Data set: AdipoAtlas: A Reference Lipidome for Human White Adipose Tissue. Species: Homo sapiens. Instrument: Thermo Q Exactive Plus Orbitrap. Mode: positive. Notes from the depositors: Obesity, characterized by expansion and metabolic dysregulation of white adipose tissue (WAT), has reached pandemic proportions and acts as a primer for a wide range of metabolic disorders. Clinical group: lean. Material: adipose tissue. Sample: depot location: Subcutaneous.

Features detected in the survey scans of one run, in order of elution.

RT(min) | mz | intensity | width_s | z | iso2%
0.22 | 198.996 | 2.6e5 | 8 | - | -
0.23 | 165.965 | 2.5e5 | 24 | - | -
0.25 | 202.994 | 2.1e6 | 32 | - | -
0.25 | 177.055 | 7.2e5 | 30 | - | -
0.25 | 315.964 | 2.6e5 | 23 | - | -
0.25 | 185.059 | 2.4e5 | 24 | - | -
0.26 | 165.051 | 1.8e6 | 21 | 1 | -
0.26 | 203.995 | 1.4e6 | 25 | 1 | 52
0.26 | 210.058 | 1.0e6 | 19 | 1 | 6
0.26 | 320.958 | 5.4e5 | 23 | 1 | 47
0.26 | 204.994 | 4.9e5 | 24 | - | -
0.26 | 196.170 | 3.3e5 | 34 | - | -
0.28 | 163.098 | 2.2e6 | 5 | - | -
0.28 | 165.113 | 1.6e6 | 11 | - | -
0.28 | 158.978 | 8.5e5 | 7 | - | -
0.28 | 161.082 | 5.3e5 | 3 | - | -
0.28 | 204.124 | 4.6e5 | 5 | - | -
0.28 | 170.027 | 3.0e5 | 22 | - | -
0.28 | 213.020 | 2.8e5 | 9 | - | -
0.28 | 156.077 | 2.4e5 | 6 | - | -
0.28 | 324.207 | 2.2e5 | 31 | 1 | -
0.29 | 162.969 | 1.7e6 | 2 | - | -
0.31 | 218.009 | 6.3e5 | 10 | - | -
0.31 | 160.970 | 3.6e5 | 28 | - | -
0.31 | 214.084 | 3.4e5 | 17 | - | -
0.33 | 175.098 | 2.8e5 | 6 | - | -
0.35 | 298.347 | 2.3e5 | 26 | - | -
0.36 | 171.149 | 6.3e5 | 33 | - | -
0.36 | 163.133 | 3.2e5 | 30 | - | -
0.36 | 167.048 | 3.0e5 | 25 | - | -
0.36 | 201.002 | 3.0e5 | 11 | - | -
0.36 | 166.052 | 2.4e5 | 29 | - | -
0.37 | 193.986 | 6.1e5 | 25 | - | -
0.37 | 163.969 | 3.4e5 | 24 | - | -
0.37 | 184.144 | 3.3e5 | 25 | - | -
0.37 | 174.957 | 3.8e5 | 18 | - | -
0.38 | 186.112 | 2.4e5 | 26 | - | -
0.44 | 183.061 | 1.8e6 | 24 | 1 | -
0.44 | 158.154 | 1.2e6 | 30 | - | -
0.44 | 235.012 | 3.2e5 | 20 | - | -
0.44 | 170.129 | 3.1e5 | 27 | - | -
0.44 | 205.048 | 2.6e5 | 28 | - | -
0.44 | 198.996 | 2.5e5 | 15 | - | -
0.44 | 210.058 | 9.3e5 | 14 | - | -
0.46 | 165.113 | 1.1e6 | 4 | - | -
0.47 | 165.048 | 3.3e5 | 6 | - | -
0.49 | 529.230 | 1.4e6 | 6 | 1 | 18
0.49 | 440.268 | 1.2e6 | 6 | - | -
0.49 | 497.258 | 7.7e5 | 5 | 1 | -
0.49 | 184.003 | 5.1e5 | 6 | - | -
0.49 | 215.978 | 4.4e5 | 5 | - | -
0.49 | 292.284 | 3.6e5 | 6 | 1 | -
0.49 | 547.240 | 3.6e5 | 6 | 1 | 20
0.49 | 202.013 | 3.2e5 | 7 | - | -
0.49 | 400.273 | 2.2e5 | 5 | - | -
0.50 | 416.268 | 1.1e6 | 5 | 1 | 5
0.50 | 201.976 | 9.8e5 | 6 | 1 | 39
0.50 | 243.117 | 4.3e5 | 7 | 1 | -
0.50 | 250.992 | 3.9e5 | 5 | - | -
0.50 | 354.239 | 3.6e5 | 5 | 1 | -
0.50 | 372.241 | 3.2e5 | 5 | - | -
0.50 | 331.958 | 2.8e5 | 6 | - | -
0.50 | 269.041 | 2.8e5 | 6 | - | -
0.50 | 320.316 | 2.3e5 | 5 | 1 | -
0.50 | 513.253 | 2.2e5 | 5 | 1 | -
0.50 | 355.215 | 2.2e5 | 5 | - | -
0.50 | 364.342 | 4.1e5 | 5 | 1 | -
0.50 | 275.258 | 3.2e5 | 6 | 1 | -
0.51 | 336.311 | 8.7e5 | 5 | 1 | -
0.51 | 488.325 | 5.5e5 | 5 | 1 | -
0.51 | 444.299 | 5.4e5 | 5 | 1 | -
0.51 | 179.129 | 4.7e5 | 3 | - | -
0.51 | 319.284 | 4.1e5 | 5 | 1 | -
0.51 | 515.268 | 3.5e5 | 5 | 1 | -
0.51 | 230.059 | 3.4e5 | 5 | - | -
0.51 | 441.271 | 2.5e5 | 5 | - | -
0.51 | 494.278 | 2.4e5 | 5 | - | -
0.52 | 213.033 | 2.0e6 | 5 | 1 | 5
0.52 | 460.294 | 1.0e6 | 5 | 1 | -
0.52 | 424.363 | 3.3e5 | 5 | 1 | -
0.52 | 169.086 | 3.1e5 | 5 | - | -
0.52 | 532.352 | 2.7e5 | 5 | - | -
0.52 | 408.368 | 2.5e5 | 5 | 1 | -
0.52 | 538.305 | 2.4e5 | 5 | - | -
0.53 | 504.320 | 5.4e5 | 5 | 1 | -
0.53 | 475.297 | 4.1e5 | 4 | 1 | -
0.54 | 492.324 | 6.2e5 | 4 | 1 | -
0.54 | 214.085 | 3.0e5 | 7 | - | -
0.57 | 816.708 | 2.2e5 | 2 | - | -
0.57 | 709.515 | 1.1e6 | 4 | - | -
0.57 | 922.787 | 4.3e5 | 3 | 1 | -
0.57 | 666.603 | 2.7e5 | 2 | - | -
0.57 | 605.552 | 2.4e5 | 2 | - | -
0.58 | 427.265 | 8.9e5 | 2 | - | -
0.58 | 521.992 | 6.4e5 | 2 | - | -
0.58 | 391.746 | 6.4e5 | 2 | - | -
0.58 | 320.700 | 4.0e5 | 2 | - | -
0.58 | 595.530 | 3.4e5 | 2 | - | -
0.58 | 976.650 | 3.4e5 | 2 | - | -
0.59 | 428.360 | 1.9e6 | 7 | - | -
0.59 | 423.326 | 1.7e6 | 10 | - | -
0.59 | 425.288 | 1.4e6 | 2 | - | -
0.59 | 498.804 | 8.4e5 | 2 | - | -
0.60 | 708.512 | 2.3e6 | 6 | - | -
0.60 | 570.444 | 9.3e5 | 2 | - | -
0.60 | 531.275 | 6.8e5 | 2 | - | -
0.61 | 423.246 | 2.2e6 | 9 | - | -
0.61 | 174.957 | 2.0e6 | 8 | - | -
0.61 | 516.442 | 1.9e6 | 9 | - | -
0.61 | 583.377 | 1.1e6 | 3 | - | -
0.62 | 378.285 | 2.5e6 | 8 | - | -
0.62 | 648.629 | 2.4e6 | 8 | 1 | -
0.62 | 440.410 | 2.2e6 | 9 | - | -
0.62 | 447.383 | 2.0e6 | 8 | - | -
0.62 | 249.185 | 1.8e6 | 9 | - | -
0.62 | 934.640 | 1.6e6 | 9 | 1 | -
0.62 | 342.300 | 1.4e6 | 15 | - | -
0.62 | 450.343 | 1.2e6 | 9 | - | -
0.62 | 320.316 | 1.0e6 | 2 | - | -
0.62 | 516.260 | 9.0e5 | 4 | - | -
0.62 | 286.274 | 8.2e5 | 2 | - | -
0.63 | 305.248 | 2.6e6 | 8 | - | -
0.63 | 606.619 | 2.4e6 | 8 | 1 | -
0.63 | 343.154 | 2.1e6 | 8 | - | -
0.63 | 269.248 | 2.0e6 | 8 | - | -
0.63 | 419.315 | 2.0e6 | 7 | - | -
0.63 | 292.285 | 2.0e6 | 8 | - | -
0.63 | 586.541 | 1.9e6 | 5 | - | -
0.63 | 844.739 | 1.7e6 | 7 | 1 | -
0.63 | 433.331 | 1.6e6 | 8 | - | -
0.63 | 521.457 | 1.5e6 | 5 | - | -
0.63 | 486.479 | 1.5e6 | 9 | - | -
0.63 | 191.180 | 1.5e6 | 8 | - | -
0.63 | 166.052 | 1.4e6 | 5 | - | -
0.63 | 554.478 | 1.4e6 | 5 | - | -
0.63 | 660.557 | 1.3e6 | 5 | - | -
0.63 | 870.755 | 1.3e6 | 8 | - | -
0.63 | 550.556 | 1.2e6 | 6 | - | -
0.63 | 341.269 | 1.2e6 | 4 | - | -
0.63 | 283.149 | 1.2e6 | 5 | - | -
0.63 | 466.388 | 1.1e6 | 4 | - | -
0.63 | 291.232 | 1.1e6 | 2 | - | -
0.63 | 622.614 | 1.0e6 | 3 | - | -
0.63 | 255.196 | 9.8e5 | 3 | - | -
0.63 | 270.279 | 9.5e5 | 3 | - | -
0.63 | 603.535 | 2.6e6 | 7 | - | -
0.63 | 578.587 | 2.4e6 | 9 | 1 | -
0.63 | 664.661 | 2.2e6 | 7 | - | -
0.63 | 558.510 | 2.0e6 | 5 | - | -
0.63 | 520.509 | 2.0e6 | 8 | - | -
0.63 | 323.222 | 2.0e6 | 7 | - | -
0.63 | 287.237 | 1.9e6 | 8 | - | -
0.63 | 646.613 | 1.7e6 | 4 | - | -
0.63 | 349.237 | 1.7e6 | 7 | - | -
0.63 | 344.243 | 1.6e6 | 8 | - | -
0.63 | 766.693 | 1.6e6 | 5 | - | -
0.63 | 662.572 | 1.6e6 | 5 | - | -
0.63 | 583.513 | 1.6e6 | 7 | - | -
0.63 | 796.740 | 1.5e6 | 5 | - | -
0.63 | 640.589 | 1.4e6 | 4 | - | -
0.63 | 551.504 | 1.4e6 | 5 | - | -
0.63 | 319.227 | 1.4e6 | 6 | - | -
0.63 | 547.472 | 1.2e6 | 6 | - | -
0.63 | 805.707 | 1.2e6 | 5 | - | -
0.63 | 322.238 | 1.1e6 | 4 | - | -
0.63 | 598.541 | 1.1e6 | 4 | - | -
0.63 | 172.116 | 9.5e5 | 3 | - | -
0.63 | 456.296 | 9.0e5 | 5 | - | -
0.64 | 386.350 | 2.5e6 | 8 | - | -
0.64 | 371.316 | 2.3e6 | 8 | - | -
0.64 | 225.196 | 1.6e6 | 8 | - | -
0.64 | 255.232 | 1.6e6 | 8 | - | -
0.64 | 306.264 | 1.6e6 | 8 | - | -
0.64 | 536.504 | 1.6e6 | 9 | - | -
0.64 | 337.329 | 1.6e6 | 7 | - | -
0.64 | 271.206 | 1.3e6 | 7 | - | -
0.64 | 237.149 | 1.3e6 | 8 | - | -
0.64 | 175.148 | 1.3e6 | 7 | - | -
0.64 | 317.269 | 1.3e6 | 4 | - | -
0.64 | 287.201 | 1.1e6 | 8 | - | -
0.64 | 1000.789 | 1.1e6 | 5 | - | -
0.64 | 403.306 | 1.1e6 | 5 | - | -
0.64 | 239.201 | 1.0e6 | 5 | - | -
0.65 | 263.082 | 2.6e6 | 6 | - | -
0.65 | 281.139 | 2.4e6 | 7 | - | -
0.65 | 446.371 | 2.3e6 | 9 | - | -
0.65 | 423.347 | 2.2e6 | 9 | - | -
0.65 | 416.366 | 2.2e6 | 7 | - | -
0.65 | 165.051 | 2.1e6 | 8 | - | -
0.65 | 325.201 | 2.1e6 | 8 | - | -
0.65 | 351.294 | 2.0e6 | 7 | - | -
0.65 | 634.541 | 1.9e6 | 8 | - | -
0.65 | 606.545 | 1.8e6 | 8 | - | -
0.65 | 593.414 | 1.8e6 | 7 | - | -
0.65 | 273.185 | 1.6e6 | 9 | - | -
0.65 | 862.786 | 1.5e6 | 7 | - | -
0.65 | 307.263 | 1.4e6 | 7 | - | -
0.65 | 301.216 | 1.3e6 | 8 | - | -
0.65 | 340.285 | 1.3e6 | 9 | - | -
0.65 | 334.259 | 1.1e6 | 6 | - | -
